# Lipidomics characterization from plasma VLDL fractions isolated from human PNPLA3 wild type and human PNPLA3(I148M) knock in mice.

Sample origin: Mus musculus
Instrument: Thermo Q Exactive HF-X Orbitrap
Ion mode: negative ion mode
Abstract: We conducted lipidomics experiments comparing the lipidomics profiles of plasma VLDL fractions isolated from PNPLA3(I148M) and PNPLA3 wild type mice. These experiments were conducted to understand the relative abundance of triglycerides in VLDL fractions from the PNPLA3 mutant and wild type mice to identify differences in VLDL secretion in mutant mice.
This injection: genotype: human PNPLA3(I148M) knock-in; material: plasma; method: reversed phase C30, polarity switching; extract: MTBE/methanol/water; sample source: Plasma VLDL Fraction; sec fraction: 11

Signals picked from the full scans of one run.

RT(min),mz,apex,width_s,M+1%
1.29,201.1130,1.6e5,8,-
1.29,213.0557,1.1e5,8,-
1.29,295.1556,1.0e5,9,-
1.29,324.9688,8.2e4,9,-
1.29,221.8424,4.9e4,9,-
1.30,322.9709,1.1e5,8,-
1.32,297.9855,5.3e4,10,-
1.32,249.1187,5.3e4,28,-
1.35,248.9437,1.8e5,17,-
1.35,249.0015,1.7e5,5,-
1.35,312.0429,5.9e4,14,-
1.36,221.1545,5.9e4,9,-
1.36,215.1286,5.0e4,10,-
1.39,333.0774,1.1e5,7,-
1.41,236.1056,1.1e5,11,-
1.41,215.0511,7.7e4,10,-
1.42,246.8527,6.4e4,32,-
1.44,219.8915,1.9e5,5,-
1.44,362.8761,1.6e5,5,-
1.44,297.9084,1.5e5,5,-
1.44,211.8308,1.2e5,5,-
1.44,275.8799,1.2e5,5,-
1.44,250.9808,1.2e5,15,-
1.44,238.8582,1.1e5,4,-
1.44,248.8503,8.8e4,13,-
1.44,239.9029,7.0e4,32,-
1.45,248.8960,1.7e5,4,-
1.45,242.0829,7.0e4,8,-
1.47,523.1015,1.3e5,10,41
1.48,248.9445,1.5e5,21,-
1.48,317.0824,9.6e4,11,-
1.50,226.8008,6.7e4,63,-
1.50,227.0282,6.0e4,39,-
1.50,455.1144,5.7e4,5,-
1.50,249.2140,5.6e4,21,-
1.52,282.0985,1.0e5,8,-
1.52,297.9852,5.2e4,13,-
1.52,284.9430,4.9e4,7,-
1.52,245.9890,4.7e4,16,-
1.58,239.0672,6.2e4,13,-
1.59,221.8005,1.4e5,123,-
1.59,248.9495,1.2e5,22,-
1.59,293.1402,9.9e4,7,-
1.59,235.9332,5.4e4,20,-
1.59,229.0508,5.3e4,5,-
1.61,654.8254,4.9e4,8,-
1.64,249.0064,1.7e5,18,-
1.64,298.1567,6.6e4,11,-
1.67,289.0876,1.4e5,6,-
1.67,304.9145,6.4e4,32,-
1.68,224.8952,7.6e4,88,-
1.70,249.0410,1.9e5,5,-
1.71,249.0019,1.4e5,4,-
1.71,272.8989,6.6e4,73,-
1.71,486.9522,5.9e4,15,-
1.73,248.9402,1.4e5,7,-
1.74,222.8977,1.1e5,105,-
1.74,248.7300,7.8e4,51,-
1.76,248.9447,1.7e5,8,-
1.76,338.1252,8.3e4,19,-
1.76,233.1546,6.3e4,13,-
1.76,356.9142,5.9e4,23,-
1.77,249.0066,1.4e5,9,-
1.77,200.9191,5.3e4,20,-
1.80,303.9140,6.9e4,6,-
1.80,210.8975,6.3e4,6,-
1.80,253.1447,4.8e4,5,-
1.83,247.7948,5.0e4,12,-
1.83,262.9898,4.7e4,8,-
1.85,411.1042,5.6e4,6,-
1.88,376.0679,4.9e4,12,-
1.91,309.1737,7.5e4,14,-
1.91,284.9430,5.1e4,35,-
1.92,249.0026,1.8e5,14,-
1.92,248.9403,1.7e5,12,-
1.92,225.7957,1.0e5,32,-
1.92,235.9192,5.7e4,49,-
1.92,219.0985,5.0e4,47,-
1.94,844.9488,9.1e4,10,-
1.94,279.1642,7.8e4,12,-
1.94,794.9508,7.5e4,14,-
1.95,590.8981,4.9e4,7,-
1.97,343.9954,4.9e4,39,-
1.99,207.8366,1.2e5,5,-
1.99,248.8284,6.2e4,31,-
1.99,237.1261,5.2e4,7,-
1.99,390.8219,5.0e4,16,-
2.01,249.2142,5.5e4,5,-
2.01,245.9891,5.4e4,20,-
2.03,610.8428,5.5e4,21,-
2.03,249.1203,5.2e4,7,-
2.04,253.0824,4.8e4,8,-
2.05,556.8713,5.2e4,21,-
2.08,248.9423,1.9e5,9,-
2.08,359.9027,5.2e4,9,-
2.10,225.0015,8.8e4,13,-
2.10,421.2271,8.2e4,12,-
2.11,283.1917,9.2e4,18,-
2.11,288.9363,4.8e4,9,-
2.13,356.8883,5.8e4,42,-
2.13,522.9106,5.0e4,12,-
2.14,248.8956,1.4e5,6,-
2.14,249.0137,6.0e4,9,-
2.14,576.8824,5.9e4,7,-
2.14,456.8981,4.9e4,24,-
2.16,248.9447,1.2e5,8,-
2.16,446.9065,5.1e4,27,-
2.19,235.9332,5.3e4,20,-
2.20,654.8259,5.0e4,50,-
2.22,225.0042,8.4e4,12,-
2.22,624.8594,5.4e4,86,-
2.22,331.9731,4.9e4,31,-
2.26,249.0066,1.6e5,16,-
2.26,248.9495,1.4e5,18,-
2.26,214.8793,7.5e4,17,-
2.26,481.9236,5.4e4,50,-
2.28,486.9518,5.2e4,23,-
2.28,244.0551,5.2e4,7,-
2.29,262.9897,6.4e4,25,-
2.29,247.1054,6.1e4,46,-
2.29,267.9193,4.8e4,15,-
2.31,312.9202,2.0e5,5,-
2.31,293.8857,1.8e5,4,-
2.31,229.9373,1.8e5,4,-
2.31,225.9083,1.8e5,16,-
2.31,227.9063,1.4e5,4,-
2.31,225.0000,1.3e5,11,-
2.31,304.9148,1.2e5,4,-
2.31,260.9162,1.0e5,4,-
2.31,239.9030,7.7e4,12,-
2.31,200.9190,6.1e4,12,-
2.31,212.8953,5.1e4,7,-
2.32,285.9091,8.9e4,17,-
2.32,210.8976,7.3e4,11,-
2.32,261.1205,7.2e4,84,-
2.32,204.9565,7.1e4,200,-
2.32,359.9031,5.9e4,11,-
2.32,245.9890,4.8e4,4,-
2.34,456.8981,5.0e4,21,-
2.34,249.2200,5.0e4,9,-
2.37,326.1880,1.3e5,16,-
2.37,640.8101,6.5e4,6,-
2.38,249.0069,1.5e5,4,-
2.38,590.8982,5.1e4,5,-
2.40,343.9953,5.6e4,24,-
2.41,393.9435,5.0e4,14,-
2.41,331.9730,4.7e4,13,-
2.44,384.9358,7.0e4,17,-
2.44,239.0672,5.7e4,27,-
2.46,248.7302,9.8e4,20,-
2.46,249.2134,6.6e4,19,-
2.47,394.8911,5.9e4,32,-
2.47,522.9105,5.8e4,17,-
2.49,235.9332,4.8e4,8,-
2.53,485.1401,8.4e4,10,-
2.53,227.0282,6.2e4,75,-
2.56,248.8298,6.9e4,19,-
2.56,272.8989,5.6e4,13,-
2.58,248.9449,1.7e5,5,-
2.58,284.9430,6.5e4,21,-
2.59,380.9312,9.7e4,44,-
2.59,250.9807,6.9e4,24,-
2.59,214.8793,6.0e4,23,-
2.60,534.9315,4.7e4,17,-
2.62,250.1606,5.6e4,27,-
2.62,247.7948,5.4e4,24,-
2.63,245.9891,5.3e4,8,-
2.65,225.0000,8.4e4,13,-
2.66,249.1191,5.9e4,29,-
2.69,248.9409,1.8e5,11,-
2.69,249.0018,1.4e5,8,-
2.71,359.9028,5.0e4,11,-
2.74,248.7302,9.2e4,8,-
2.74,249.2139,5.7e4,8,-
2.74,249.2198,4.7e4,9,-
2.75,616.8712,5.2e4,10,-
2.75,272.8990,4.7e4,7,-
2.77,438.8081,5.7e4,31,-
2.78,225.0042,9.5e4,23,-
2.78,426.8864,9.0e4,109,-
2.78,481.9239,6.5e4,32,-
2.78,247.1051,6.4e4,10,-
2.78,248.8299,6.1e4,13,-
2.78,582.9088,6.0e4,17,-
2.80,249.0067,1.8e5,16,-
2.80,522.9102,5.4e4,16,-
2.80,384.9357,4.9e4,12,-
2.81,243.0604,5.1e4,6,-
2.83,248.9427,1.8e5,22,-
2.84,248.9495,1.6e5,53,-
2.84,494.8526,5.5e4,9,-
2.84,561.8784,5.2e4,18,-
2.84,602.8537,4.9e4,6,-
2.86,359.9033,5.4e4,11,-
2.89,576.8830,5.6e4,27,-
2.89,316.9609,5.0e4,8,-
2.90,248.8265,6.0e4,12,-
2.92,285.9092,5.4e4,12,-
2.93,239.0672,5.3e4,11,-
2.95,236.9300,1.9e5,5,-
